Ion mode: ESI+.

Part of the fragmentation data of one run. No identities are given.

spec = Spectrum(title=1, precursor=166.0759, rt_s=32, mass=[107.0499, 120.0794, 121.0578, 121.0870, 150.0244, 153.0320], int=[6, 100, 4, 10, 5, 5])

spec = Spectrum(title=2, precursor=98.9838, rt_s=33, mass=[98.5099, 98.9832, 99.0464, 99.0779], int=[4, 100, 5, 4])

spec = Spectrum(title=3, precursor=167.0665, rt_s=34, mass=[84.9634, 93.0331, 97.0995, 98.9771, 120.0471, 120.0784, 125.9852, 132.0459, 134.0085, 139.0760, 142.9941, 149.0947, 151.1137, 167.0685], int=[12, 9, 8, 10, 8, 31, 13, 12, 11, 13, 9, 16, 9, 100])

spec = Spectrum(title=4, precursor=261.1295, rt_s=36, mass=[98.9864, 121.0627, 132.0997, 142.9424, 144.0843, 145.0852, 151.0748, 163.0407, 203.0445, 216.0672, 225.0739, 233.0573, 235.0605, 261.1259], int=[10, 8, 13, 8, 13, 16, 8, 11, 10, 9, 18, 11, 8, 100])

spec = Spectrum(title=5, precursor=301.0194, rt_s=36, mass=[170.0689, 185.0814, 186.0860, 219.0327, 221.0565, 222.0569, 223.0576, 224.0624, 299.1423, 301.0188], int=[10, 23, 28, 8, 100, 18, 14, 4, 7, 10])

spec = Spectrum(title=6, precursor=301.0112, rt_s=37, mass=[144.0677, 169.0620, 185.0817, 186.0883, 187.0928, 202.1118, 204.0322, 220.0479, 221.0579, 222.0594, 223.0576, 299.1599, 301.0147], int=[4, 9, 15, 38, 9, 6, 4, 4, 100, 20, 13, 4, 12])

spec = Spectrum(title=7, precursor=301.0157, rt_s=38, mass=[103.0940, 169.0621, 184.0705, 185.0789, 186.0887, 187.0913, 189.0863, 204.0337, 205.0372, 206.0287, 221.0582, 222.0582, 223.0539, 301.0188], int=[6, 11, 6, 21, 95, 11, 7, 16, 8, 7, 100, 16, 23, 18])

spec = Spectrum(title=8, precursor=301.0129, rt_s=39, mass=[125.0596, 185.0800, 186.0890, 187.0931, 217.1389, 221.0576, 222.0583, 223.0548, 299.1548, 301.0151], int=[4, 17, 34, 5, 4, 100, 14, 24, 4, 19])

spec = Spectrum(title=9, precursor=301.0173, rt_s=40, mass=[185.0798, 186.0882, 204.0322, 219.0412, 221.0561, 222.0618, 223.0531, 301.0142], int=[15, 44, 5, 6, 100, 12, 15, 14])

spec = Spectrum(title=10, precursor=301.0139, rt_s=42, mass=[102.0886, 108.0660, 123.0455, 163.0729, 185.0799, 186.0904, 204.0325, 217.0502, 219.0380, 221.0588, 223.0593, 271.0006, 299.1776, 301.0112], int=[5, 10, 5, 7, 15, 56, 12, 6, 6, 100, 20, 6, 7, 21])

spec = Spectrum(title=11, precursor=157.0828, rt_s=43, mass=[77.9742, 82.0643, 97.0639, 99.0416, 106.9905, 110.9953, 124.0380, 125.0015, 125.0605, 135.0487, 138.0522, 139.0752, 139.1162, 157.0815], int=[5, 8, 5, 5, 8, 5, 6, 5, 8, 5, 7, 6, 8, 100])

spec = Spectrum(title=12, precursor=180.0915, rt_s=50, mass=[107.0803, 112.0112, 118.0462, 144.0608, 145.0587, 149.0581, 151.0397, 155.0379, 158.9665, 163.0910, 165.0130, 171.0532, 171.0845, 180.0920], int=[9, 12, 28, 7, 9, 10, 8, 7, 8, 8, 7, 12, 100, 54])

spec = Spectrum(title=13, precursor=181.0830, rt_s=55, mass=[83.0494, 97.9673, 101.0579, 113.9663, 121.0630, 123.0470, 135.0816, 139.0654, 139.9667, 141.9563, 152.0825, 159.9655, 167.0381, 181.0815], int=[7, 17, 7, 12, 7, 17, 7, 7, 8, 22, 11, 15, 7, 100])

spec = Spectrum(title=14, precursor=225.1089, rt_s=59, mass=[113.9659, 123.0229, 128.0406, 129.9980, 136.9291, 151.1096, 176.0151, 179.0688, 209.1640, 225.1072], int=[8, 6, 10, 6, 8, 8, 8, 6, 11, 100])

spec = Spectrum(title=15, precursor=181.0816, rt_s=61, mass=[95.9633, 118.9428, 121.0648, 123.0780, 125.0970, 129.9601, 130.9637, 139.0738, 141.9578, 147.0811, 159.9690, 164.0697, 177.9633, 181.0823], int=[2, 4, 3, 5, 3, 2, 2, 2, 22, 3, 10, 3, 3, 100])

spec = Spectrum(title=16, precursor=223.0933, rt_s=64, mass=[109.0636, 123.0442, 141.9493, 142.0926, 151.0741, 156.9989, 159.1108, 163.0265, 177.9577, 181.0178, 186.0911, 205.1304, 214.0705, 223.0922], int=[9, 8, 9, 7, 8, 7, 7, 7, 7, 7, 7, 7, 7, 100])

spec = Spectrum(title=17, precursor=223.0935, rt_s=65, mass=[81.0732, 107.0682, 109.1012, 110.9535, 137.0139, 139.0779, 144.0324, 163.0579, 165.0513, 169.0975, 200.9568, 204.0978, 207.1025, 223.0917], int=[9, 10, 7, 7, 6, 8, 11, 7, 6, 7, 9, 13, 8, 100])

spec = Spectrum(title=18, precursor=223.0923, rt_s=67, mass=[84.9572, 102.0328, 149.0719, 151.1105, 156.9925, 179.1180, 182.9765, 189.0354, 189.0561, 190.9494, 195.0149, 200.9686, 201.0948, 223.0910], int=[5, 7, 5, 5, 4, 6, 5, 5, 5, 5, 4, 4, 7, 100])

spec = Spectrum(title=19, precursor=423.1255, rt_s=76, mass=[123.0428, 139.0388, 147.0497, 161.0501, 205.0406, 223.0911, 224.0959, 225.1108, 226.1125, 265.0394, 291.0867, 292.0852, 308.9836, 390.9779], int=[23, 65, 8, 8, 6, 33, 7, 23, 6, 6, 100, 20, 6, 6])

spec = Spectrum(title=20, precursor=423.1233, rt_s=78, mass=[123.0439, 139.0376, 147.0401, 147.0859, 148.0487, 165.0553, 207.0648, 223.0916, 225.1085, 228.0654, 277.0379, 291.0861, 301.0759, 316.9472], int=[26, 66, 19, 9, 7, 6, 10, 71, 36, 6, 7, 100, 6, 7])

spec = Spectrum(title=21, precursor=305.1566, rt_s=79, mass=[89.0623, 97.0285, 120.0809, 149.0947, 162.1271, 184.1093, 187.9142, 217.0354, 221.0744, 223.0867, 262.0788, 281.2651, 303.1486, 305.1535], int=[6, 7, 6, 6, 6, 8, 6, 9, 6, 8, 7, 6, 13, 100])

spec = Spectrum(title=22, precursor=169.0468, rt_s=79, mass=[84.0456, 96.0701, 101.9404, 109.0621, 110.0678, 126.0302, 127.0738, 141.0519, 151.0761, 154.0270], int=[14, 11, 17, 31, 10, 46, 10, 100, 57, 20])

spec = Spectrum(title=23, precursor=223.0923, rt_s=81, mass=[103.0697, 105.0794, 119.0280, 131.0438, 153.9808, 159.9587, 184.9563, 189.1257, 194.0700, 195.0748, 205.0818, 206.0976, 212.1392, 223.0932], int=[2, 2, 2, 3, 1, 1, 2, 2, 2, 2, 2, 2, 2, 100])

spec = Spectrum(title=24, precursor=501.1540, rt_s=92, mass=[137.0624, 153.1236, 189.9698, 264.0090, 283.1201, 299.1458, 311.0181, 355.0167, 424.9550, 458.0149, 498.2199, 499.1232, 499.1598, 501.1558], int=[8, 7, 7, 8, 9, 9, 9, 8, 8, 9, 7, 12, 8, 100])

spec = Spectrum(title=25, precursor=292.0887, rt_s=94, mass=[119.0461, 123.0434, 139.0378, 147.0443, 151.0367, 163.0385, 165.0559, 169.0482, 183.9852, 207.0636, 208.0759, 249.0736, 253.9745, 273.0779], int=[5, 80, 100, 14, 11, 5, 11, 6, 5, 11, 6, 7, 5, 7])

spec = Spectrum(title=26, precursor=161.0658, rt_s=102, mass=[102.9670, 125.0486, 130.0471, 139.0476, 148.0599, 155.0220, 161.0630], int=[5, 10, 8, 7, 9, 7, 100])

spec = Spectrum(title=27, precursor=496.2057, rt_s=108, mass=[153.0543, 154.0632, 178.0622, 185.0784, 186.0865, 227.0955, 251.0944, 267.1510, 281.1009, 299.1096, 317.0843, 317.1195, 347.1312, 428.1890], int=[10, 14, 7, 100, 24, 6, 6, 6, 5, 5, 6, 13, 8, 6])

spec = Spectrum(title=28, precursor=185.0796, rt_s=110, mass=[125.0603, 139.0378, 141.0521, 150.1745, 153.0529, 154.0610, 155.0332, 155.0662, 163.9411, 167.1008, 169.0504, 170.0543, 185.0808], int=[17, 4, 2, 2, 39, 13, 2, 3, 2, 2, 3, 2, 100])

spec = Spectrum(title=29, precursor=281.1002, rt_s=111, mass=[110.9725, 158.9921, 170.9946, 181.0828, 183.0635, 185.0832, 197.0781, 202.0565, 221.0841, 259.0695, 268.0301, 268.0702, 270.0656, 277.0734], int=[14, 19, 20, 13, 15, 34, 19, 27, 19, 51, 12, 100, 16, 18])

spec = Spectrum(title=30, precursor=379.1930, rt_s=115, mass=[152.0427, 179.0368, 181.0488, 188.9203, 209.0782, 233.0282, 243.9386, 289.0809, 313.1382, 317.0311, 333.0194, 336.0370, 336.1521, 366.9987], int=[30, 33, 100, 34, 27, 27, 26, 28, 30, 29, 26, 27, 27, 31])

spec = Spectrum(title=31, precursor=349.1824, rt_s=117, mass=[125.0586, 153.0530, 154.0622, 170.0565, 185.0795, 186.0821, 211.0735, 293.1167, 349.1833], int=[2, 6, 4, 2, 31, 5, 2, 1, 100])

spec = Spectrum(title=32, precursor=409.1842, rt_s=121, mass=[89.0520, 153.0548, 175.0874, 183.0623, 189.0350, 207.0523, 212.0914, 251.1195, 277.0982, 314.2386, 321.0475, 365.1420, 391.1938, 409.1839], int=[5, 11, 5, 5, 5, 5, 5, 10, 9, 6, 5, 12, 5, 100])

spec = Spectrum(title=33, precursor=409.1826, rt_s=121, mass=[124.0899, 183.0132, 189.0403, 206.0200, 219.0167, 223.0912, 263.1055, 365.1530, 388.6808, 389.1413, 391.1969, 392.8576, 401.6789, 409.1820], int=[3, 3, 3, 3, 3, 4, 3, 16, 3, 3, 5, 4, 3, 100])

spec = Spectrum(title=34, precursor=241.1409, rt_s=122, mass=[85.0248, 89.0608, 95.0506, 121.1024, 138.0859, 139.0735, 153.0453, 179.0960, 183.1057, 222.0643, 223.0952, 224.1298, 225.1533, 241.1406], int=[8, 5, 12, 7, 5, 7, 10, 12, 8, 5, 7, 6, 8, 100])

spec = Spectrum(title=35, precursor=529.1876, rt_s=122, mass=[177.0487, 199.1014, 211.0729, 241.1594, 283.1441, 296.0802, 298.1346, 324.7390, 347.1479, 350.1190, 411.7642, 427.0813, 464.2688, 529.1918], int=[8, 9, 25, 7, 9, 10, 9, 7, 12, 9, 8, 8, 8, 100])

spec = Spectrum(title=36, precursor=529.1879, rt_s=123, mass=[167.0708, 188.0703, 237.0911, 241.1450, 251.1257, 253.0888, 271.0284, 299.1769, 317.0837, 318.0806, 347.1519, 487.1125, 511.5074, 529.1906], int=[5, 5, 4, 7, 10, 5, 16, 4, 11, 5, 5, 5, 4, 100])

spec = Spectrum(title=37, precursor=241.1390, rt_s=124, mass=[91.0437, 95.0550, 109.0660, 122.9032, 132.1014, 144.9545, 165.0894, 175.1054, 181.0764, 208.1143, 213.0758, 227.0918, 229.0066, 241.1407], int=[6, 5, 6, 5, 6, 5, 5, 4, 4, 4, 5, 4, 5, 100])

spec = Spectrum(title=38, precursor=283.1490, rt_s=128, mass=[155.0688, 165.0910, 174.9557, 177.1215, 186.0331, 191.1049, 221.1107, 255.0344, 262.0756, 265.1044, 265.1396, 267.1119, 281.1317, 283.1522], int=[7, 10, 6, 6, 6, 6, 6, 7, 6, 8, 22, 6, 6, 100])

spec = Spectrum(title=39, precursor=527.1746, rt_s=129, mass=[76.0768, 156.0126, 267.1514, 269.1231, 271.0293, 283.1519, 288.0898, 326.1229, 360.8847, 374.2374, 391.1982, 406.1797, 416.0470, 527.1675], int=[7, 10, 11, 7, 8, 16, 7, 7, 7, 7, 7, 8, 7, 100])

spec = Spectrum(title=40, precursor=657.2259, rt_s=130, mass=[83.0502, 156.0101, 158.0092, 171.1153, 271.0304, 272.0102, 272.0329, 273.0265, 279.1753, 386.2022, 409.1823, 451.6993, 480.3055], int=[4, 21, 4, 6, 100, 5, 12, 10, 5, 5, 4, 5, 5])

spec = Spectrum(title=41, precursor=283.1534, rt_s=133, mass=[99.0455, 147.0610, 159.0631, 169.0216, 200.0921, 201.0843, 205.1323, 210.0465, 242.0625, 248.1510, 265.1415, 265.1936, 281.1309, 283.1517], int=[2, 2, 3, 2, 2, 2, 2, 2, 3, 2, 13, 2, 6, 100])

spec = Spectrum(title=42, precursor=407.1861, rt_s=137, mass=[105.0665, 107.0832, 131.0553, 151.0411, 181.0484, 242.1059, 268.0798, 340.1085, 347.1652, 349.1847, 361.1040, 391.1915, 405.2130, 407.1897], int=[8, 11, 8, 7, 15, 9, 8, 9, 9, 13, 7, 11, 8, 100])

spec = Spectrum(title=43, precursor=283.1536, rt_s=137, mass=[87.0422, 134.0349, 165.1269, 166.0789, 207.1015, 216.9183, 220.1198, 241.2177, 247.1275, 252.0676, 265.1354, 266.1409, 270.0537, 283.1502], int=[4, 3, 3, 4, 5, 3, 4, 3, 8, 5, 11, 5, 4, 100])

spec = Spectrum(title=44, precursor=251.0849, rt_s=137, mass=[87.0436, 107.0490, 125.0921, 135.0821, 143.0883, 158.9967, 161.0547, 164.0487, 193.1371, 197.1303, 205.1570, 215.0740, 227.0746, 251.0851], int=[19, 17, 23, 25, 15, 17, 18, 17, 21, 21, 17, 15, 21, 100])

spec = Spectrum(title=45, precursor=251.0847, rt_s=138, mass=[92.0527, 98.9756, 107.0441, 137.0631, 147.1181, 158.9966, 161.0892, 165.0652, 174.0694, 179.0709, 206.0726, 227.0731, 235.0928, 251.0876], int=[60, 60, 69, 67, 64, 64, 67, 58, 76, 64, 64, 58, 100, 96])

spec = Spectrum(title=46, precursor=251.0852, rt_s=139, mass=[107.0410, 130.9809, 137.0220, 139.0753, 175.0743, 175.1086, 189.0119, 204.0636, 222.8990, 225.0377, 227.0764, 231.0696, 233.1119, 251.0888], int=[47, 44, 44, 38, 42, 44, 56, 47, 38, 39, 100, 36, 71, 82])

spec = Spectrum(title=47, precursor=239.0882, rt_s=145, mass=[96.0522, 109.0637, 123.0786, 123.1122, 143.0636, 165.0906, 173.0076, 181.0490, 203.1122, 209.1214, 213.0470, 221.1378, 225.9874, 239.0862], int=[5, 5, 6, 5, 9, 7, 5, 6, 8, 5, 8, 5, 7, 100])

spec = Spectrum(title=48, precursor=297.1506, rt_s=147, mass=[99.0458, 105.0712, 107.0450, 133.0626, 137.0949, 145.0995, 147.0817, 199.0702, 211.0743, 214.0667, 225.0875, 237.0930, 279.1350, 295.1372], int=[27, 34, 46, 98, 28, 34, 30, 31, 46, 38, 34, 35, 100, 33])

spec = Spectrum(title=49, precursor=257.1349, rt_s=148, mass=[86.9746, 97.0639, 123.0790, 158.9977, 167.0209, 169.0735, 182.0643, 191.0000, 215.0348, 223.1167, 231.0366, 233.0526, 238.1604, 257.1362], int=[9, 13, 9, 14, 10, 10, 11, 10, 26, 10, 11, 34, 11, 100])

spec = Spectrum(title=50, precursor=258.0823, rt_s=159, mass=[87.0444, 95.0816, 109.0660, 131.0273, 145.0333, 158.9948, 164.0526, 181.0896, 188.0413, 199.0741, 207.1369, 211.0741, 237.0736, 258.0814], int=[11, 18, 11, 15, 11, 12, 12, 11, 11, 14, 18, 14, 10, 100])

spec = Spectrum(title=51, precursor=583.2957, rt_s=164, mass=[181.0471, 267.1541, 269.1408, 269.1606, 313.0994, 339.1797, 341.1712, 352.1868, 355.0920, 419.1653, 525.2805, 526.2890, 580.2224, 583.2932], int=[10, 50, 7, 8, 7, 10, 8, 9, 8, 8, 13, 7, 7, 100])

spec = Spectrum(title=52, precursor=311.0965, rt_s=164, mass=[125.0941, 159.1198, 161.0605, 167.0702, 181.0415, 240.0803, 241.1468, 267.0823, 275.0871, 289.0295, 293.1517, 309.1282, 309.1674, 311.0951], int=[15, 12, 13, 20, 13, 11, 12, 13, 14, 11, 15, 17, 100, 21])

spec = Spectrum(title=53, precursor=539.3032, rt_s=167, mass=[135.0753, 137.0580, 181.0453, 197.0845, 250.1706, 267.1566, 295.1309, 302.0480, 325.1573, 327.1561, 343.1022, 521.1519, 537.2346, 539.3054], int=[2, 11, 10, 3, 3, 6, 3, 2, 2, 6, 3, 2, 3, 100])

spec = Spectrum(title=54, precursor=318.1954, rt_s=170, mass=[80.0549, 87.0426, 89.0584, 102.0672, 124.0805, 133.0850, 146.0962, 155.0968, 167.0355, 177.1117, 181.0514, 199.1228, 245.1023, 265.0909], int=[20, 32, 100, 10, 25, 57, 9, 18, 33, 56, 10, 15, 10, 10])

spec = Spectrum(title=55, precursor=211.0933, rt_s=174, mass=[81.0678, 122.1043, 127.9582, 130.9862, 135.1102, 138.1018, 149.0579, 150.1375, 154.0634, 161.0507, 167.0689, 191.1406, 192.0938, 211.0932], int=[4, 3, 4, 4, 4, 3, 3, 3, 6, 4, 11, 3, 4, 100])

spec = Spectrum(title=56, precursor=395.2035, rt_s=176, mass=[89.0596, 131.0676, 143.0671, 150.0886, 165.0767, 167.0690, 263.0812, 292.0045, 305.1668, 392.7007, 393.1879, 393.2987, 395.2029], int=[1, 1, 1, 1, 1, 3, 1, 1, 1, 2, 22, 1, 100])

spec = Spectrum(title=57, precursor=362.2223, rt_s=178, mass=[80.0548, 87.0450, 89.0589, 102.0672, 124.0800, 133.0848, 134.0875, 146.0927, 155.0984, 168.1068, 175.0936, 177.1109, 199.1253, 221.1372], int=[18, 10, 70, 17, 28, 100, 8, 13, 61, 8, 5, 50, 10, 14])

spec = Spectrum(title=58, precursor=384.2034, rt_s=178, mass=[89.0592, 133.0842, 135.0774, 144.0780, 166.0893, 177.1110, 188.1033, 199.1099, 287.0799, 373.7357, 381.6975, 382.1963, 382.2318, 384.2039], int=[8, 6, 2, 6, 8, 2, 3, 2, 2, 2, 7, 5, 2, 100])

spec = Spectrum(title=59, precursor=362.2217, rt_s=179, mass=[80.0537, 89.0591, 90.0585, 102.0666, 107.0681, 111.0735, 124.0800, 133.0867, 146.0938, 155.0964, 164.1038, 177.1108, 199.1231, 221.1405], int=[18, 100, 6, 29, 7, 8, 27, 79, 13, 29, 9, 32, 6, 12])

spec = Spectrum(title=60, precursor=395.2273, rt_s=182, mass=[80.0565, 89.0589, 131.0730, 133.0843, 144.0747, 155.1009, 166.0886, 177.1110, 188.1026, 199.1256, 210.1174, 221.1406, 393.1866, 393.2229], int=[13, 100, 21, 39, 52, 11, 45, 63, 69, 15, 18, 13, 27, 22])

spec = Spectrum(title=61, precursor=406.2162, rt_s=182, mass=[102.0662, 131.0006, 133.0847, 144.0791, 166.0803, 210.1141, 232.1264, 234.1375, 239.1142, 276.1566, 347.1907, 403.7054, 404.2088, 406.2168], int=[3, 3, 9, 5, 3, 3, 3, 2, 2, 3, 2, 7, 5, 100])

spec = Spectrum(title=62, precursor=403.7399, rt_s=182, mass=[89.0595, 107.0460, 133.0815, 144.0732, 166.0887, 177.1115, 178.1109, 188.0994, 210.1146, 221.1402, 232.1264, 254.1407, 324.1100, 395.2239], int=[100, 28, 94, 40, 87, 54, 30, 50, 58, 30, 32, 27, 31, 27])

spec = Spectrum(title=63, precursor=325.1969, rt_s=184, mass=[138.0997, 140.0423, 153.0916, 175.0700, 177.1179, 181.0499, 261.0421, 289.1446, 291.1955, 307.1887, 308.1757, 323.1447, 323.1796, 325.1969], int=[4, 3, 5, 3, 4, 9, 3, 3, 3, 5, 3, 11, 13, 100])

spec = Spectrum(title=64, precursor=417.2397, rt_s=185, mass=[89.0596, 124.0784, 133.0867, 144.0753, 155.0993, 166.0895, 177.1109, 188.1026, 199.1245, 210.1155, 221.1378, 232.1292, 243.1500, 406.2507], int=[100, 12, 92, 69, 25, 67, 43, 33, 19, 37, 16, 19, 12, 12])

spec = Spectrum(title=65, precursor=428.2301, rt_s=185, mass=[89.0606, 95.0508, 133.0855, 144.0767, 166.0885, 188.1028, 210.1144, 232.0730, 232.1270, 417.2428, 425.7267, 426.2170, 426.2512, 428.2287], int=[4, 2, 5, 9, 7, 4, 3, 2, 3, 3, 7, 6, 4, 100])

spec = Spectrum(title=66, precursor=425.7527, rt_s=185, mass=[89.0579, 133.0825, 144.0749, 166.0893, 177.1117, 188.1009, 232.1317, 240.1045, 321.1236, 417.2409, 417.7399, 423.1981, 423.2374, 424.1971], int=[100, 62, 52, 93, 96, 66, 27, 29, 40, 84, 58, 44, 66, 33])

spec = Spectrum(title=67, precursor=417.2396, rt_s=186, mass=[89.0590, 124.0829, 133.0844, 144.0745, 155.0995, 166.0876, 167.0678, 173.0593, 177.1122, 188.1026, 221.1418, 232.1269, 243.1534, 254.1521], int=[100, 38, 71, 39, 44, 66, 21, 11, 39, 19, 31, 16, 14, 12])

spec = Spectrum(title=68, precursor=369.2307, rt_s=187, mass=[80.0538, 89.0584, 102.0682, 133.0860, 161.1005, 177.1120, 193.0915, 229.0721, 256.9916, 291.1531, 310.1681, 331.1823, 349.1924, 367.2079], int=[8, 21, 14, 29, 5, 28, 5, 6, 5, 6, 5, 5, 6, 100])

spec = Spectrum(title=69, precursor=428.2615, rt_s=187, mass=[80.0542, 87.0432, 89.0587, 90.0632, 102.0677, 124.0797, 133.0854, 146.0903, 155.0992, 168.1040, 177.1109, 199.1245, 221.1358, 265.1703], int=[17, 9, 73, 4, 25, 11, 100, 12, 29, 11, 63, 19, 16, 6])

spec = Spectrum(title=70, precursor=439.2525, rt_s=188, mass=[89.0596, 124.0794, 133.0854, 144.0754, 166.0904, 177.1113, 188.1029, 210.1191, 221.1385, 232.1294, 428.2639, 437.2172, 437.2535, 439.2581], int=[100, 13, 88, 38, 47, 42, 60, 19, 38, 17, 16, 13, 17, 15])

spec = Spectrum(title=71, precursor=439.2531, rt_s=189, mass=[89.0594, 133.0851, 144.0768, 155.0956, 166.0885, 177.1131, 188.1039, 210.1154, 221.1415, 232.1339, 243.1475, 437.2156, 437.2485, 439.2493], int=[79, 100, 21, 19, 54, 38, 40, 58, 22, 22, 33, 41, 38, 35])

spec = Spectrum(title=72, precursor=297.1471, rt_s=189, mass=[131.9734, 165.0687, 195.0795, 199.0744, 211.0724, 219.0786, 223.0725, 225.0916, 237.0904, 251.1068, 261.1239, 279.1382, 280.1433, 297.1449], int=[11, 9, 8, 20, 18, 10, 21, 12, 32, 10, 9, 57, 15, 100])

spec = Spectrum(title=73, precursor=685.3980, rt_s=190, mass=[181.0442, 203.0390, 233.0801, 279.1135, 284.1516, 325.1528, 357.1927, 367.2006, 407.1166, 515.1519, 647.6764, 682.4465, 683.3827, 685.3958], int=[3, 2, 2, 2, 3, 2, 2, 2, 2, 3, 2, 4, 3, 100])

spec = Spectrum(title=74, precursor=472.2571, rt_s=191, mass=[89.0590, 133.0832, 144.0747, 166.0879, 177.1081, 188.1027, 210.1134, 232.1247, 461.2732, 462.2734, 469.2452, 469.7444, 470.2577, 472.2556], int=[12, 6, 4, 12, 4, 9, 4, 6, 6, 3, 9, 8, 6, 100])

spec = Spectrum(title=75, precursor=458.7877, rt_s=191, mass=[89.0596, 124.0788, 133.0848, 144.0789, 155.0988, 166.0873, 177.1104, 188.1044, 199.1231, 210.1165, 221.1406, 232.1303, 243.1486, 457.1464], int=[81, 16, 100, 37, 16, 21, 73, 21, 33, 18, 21, 14, 13, 22])

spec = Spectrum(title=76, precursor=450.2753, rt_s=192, mass=[89.0588, 102.0678, 124.0788, 133.0832, 135.0688, 146.0906, 155.0965, 177.1074, 199.1252, 221.1415, 283.1773, 424.1168, 435.2523, 448.2139], int=[100, 15, 39, 67, 8, 13, 31, 49, 26, 33, 9, 8, 9, 13])

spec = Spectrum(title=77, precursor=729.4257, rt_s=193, mass=[185.0768, 270.0406, 309.1613, 321.1060, 351.2114, 354.8861, 367.2119, 381.2212, 561.2310, 571.9896, 622.0204, 727.2236, 727.2676, 729.4237], int=[3, 3, 2, 2, 2, 2, 4, 2, 2, 2, 3, 2, 2, 100])

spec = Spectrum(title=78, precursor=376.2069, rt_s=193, mass=[133.0512, 139.0821, 151.0709, 152.9859, 163.1121, 183.0837, 193.0547, 199.0779, 216.0646, 243.0991, 317.0567, 332.9659, 341.1603, 376.2058], int=[7, 8, 7, 7, 10, 7, 7, 8, 9, 7, 7, 7, 7, 100])

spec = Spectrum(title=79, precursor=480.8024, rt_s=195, mass=[80.0545, 89.0596, 124.0823, 133.0836, 135.0795, 144.0754, 177.1102, 188.1020, 210.1184, 243.1499, 265.1664, 283.1860, 293.1812, 479.2673], int=[17, 100, 16, 39, 12, 31, 37, 14, 12, 17, 37, 11, 11, 30])

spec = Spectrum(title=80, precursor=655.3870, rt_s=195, mass=[147.1127, 177.1103, 265.1370, 313.0966, 334.1312, 337.1107, 391.2262, 417.0809, 452.2483, 487.0269, 552.6440, 619.1683, 653.3469, 655.3836], int=[3, 4, 4, 5, 4, 4, 4, 4, 4, 4, 4, 4, 5, 100])

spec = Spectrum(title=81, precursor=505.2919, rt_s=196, mass=[87.0429, 89.0581, 133.0847, 144.0744, 155.1009, 166.0881, 177.1124, 188.1011, 210.1147, 221.1384, 232.1302, 243.1491, 254.1392, 505.2935], int=[14, 77, 100, 25, 14, 49, 46, 37, 39, 18, 24, 16, 13, 14])

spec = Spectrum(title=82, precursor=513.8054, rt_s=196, mass=[89.0579, 133.0853, 135.1152, 177.1170, 188.1019, 193.1543, 211.1694, 232.1234, 276.1496, 307.1020, 502.8122, 505.2952, 505.7957, 513.8041], int=[34, 67, 37, 26, 74, 24, 74, 28, 26, 25, 26, 57, 22, 100])

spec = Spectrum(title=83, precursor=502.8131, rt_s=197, mass=[89.0593, 133.0852, 144.0754, 155.0981, 166.0899, 177.1123, 188.1011, 199.1210, 221.1381, 243.1473, 281.1286, 483.2883, 485.2767, 501.2756], int=[100, 83, 31, 39, 21, 44, 30, 21, 38, 46, 12, 18, 12, 15])

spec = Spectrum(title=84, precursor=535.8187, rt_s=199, mass=[89.0585, 133.0842, 177.1120, 188.1024, 199.1213, 210.1162, 221.1423, 232.1308, 245.0733, 254.1409, 525.8311, 527.3076, 527.8070, 535.8150], int=[66, 55, 32, 29, 36, 40, 23, 24, 22, 38, 26, 72, 31, 100])

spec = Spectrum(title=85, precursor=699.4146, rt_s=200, mass=[137.0584, 155.0457, 181.0483, 245.0364, 250.1442, 325.0907, 341.1110, 343.0988, 343.1570, 365.2045, 575.1078, 697.2454, 697.3956, 699.4127], int=[5, 4, 24, 4, 4, 5, 6, 8, 6, 6, 4, 14, 6, 100])

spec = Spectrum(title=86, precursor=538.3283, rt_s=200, mass=[80.0552, 87.0425, 89.0592, 102.0668, 124.0802, 133.0845, 146.0936, 155.0993, 168.1047, 177.1105, 199.1240, 221.1378, 243.1510, 265.1633], int=[18, 8, 68, 15, 18, 100, 10, 31, 12, 81, 30, 55, 23, 14])

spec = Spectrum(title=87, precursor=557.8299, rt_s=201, mass=[89.0595, 133.0846, 144.0768, 177.1075, 188.1020, 221.1406, 254.1488, 276.1580, 549.3227, 549.8207, 550.3270, 555.2778, 555.3604, 557.8300], int=[62, 72, 40, 40, 74, 34, 28, 51, 100, 41, 49, 21, 25, 60])

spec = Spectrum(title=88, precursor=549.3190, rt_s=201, mass=[89.0585, 124.0848, 133.0840, 155.0987, 166.0879, 177.1106, 210.1110, 232.1317, 243.1495, 254.1390, 276.1534, 357.1591, 546.1899, 547.2504], int=[63, 14, 100, 16, 49, 90, 26, 17, 21, 38, 19, 16, 15, 17])

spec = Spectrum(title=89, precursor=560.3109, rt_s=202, mass=[89.0602, 133.0850, 188.1028, 210.1177, 232.1286, 254.1419, 549.3165, 549.8300, 557.3037, 557.3425, 557.7970, 557.8317, 558.3356, 560.3083], int=[12, 15, 10, 4, 4, 5, 5, 5, 11, 4, 5, 5, 7, 100])

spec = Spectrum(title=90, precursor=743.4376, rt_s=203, mass=[177.0861, 205.1123, 215.0945, 281.1095, 392.0118, 408.2005, 434.4789, 504.2159, 537.5150, 739.3043, 740.4123, 740.9274, 741.4257, 743.4422], int=[4, 4, 4, 4, 4, 5, 4, 4, 4, 4, 5, 5, 5, 100])

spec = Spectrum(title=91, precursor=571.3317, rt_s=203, mass=[89.0587, 133.0859, 144.0777, 166.0902, 177.1112, 178.1159, 184.0713, 188.1001, 210.1141, 221.1351, 232.1272, 254.1413, 353.2173, 569.3431], int=[100, 56, 19, 59, 25, 16, 22, 33, 20, 19, 32, 31, 16, 14])
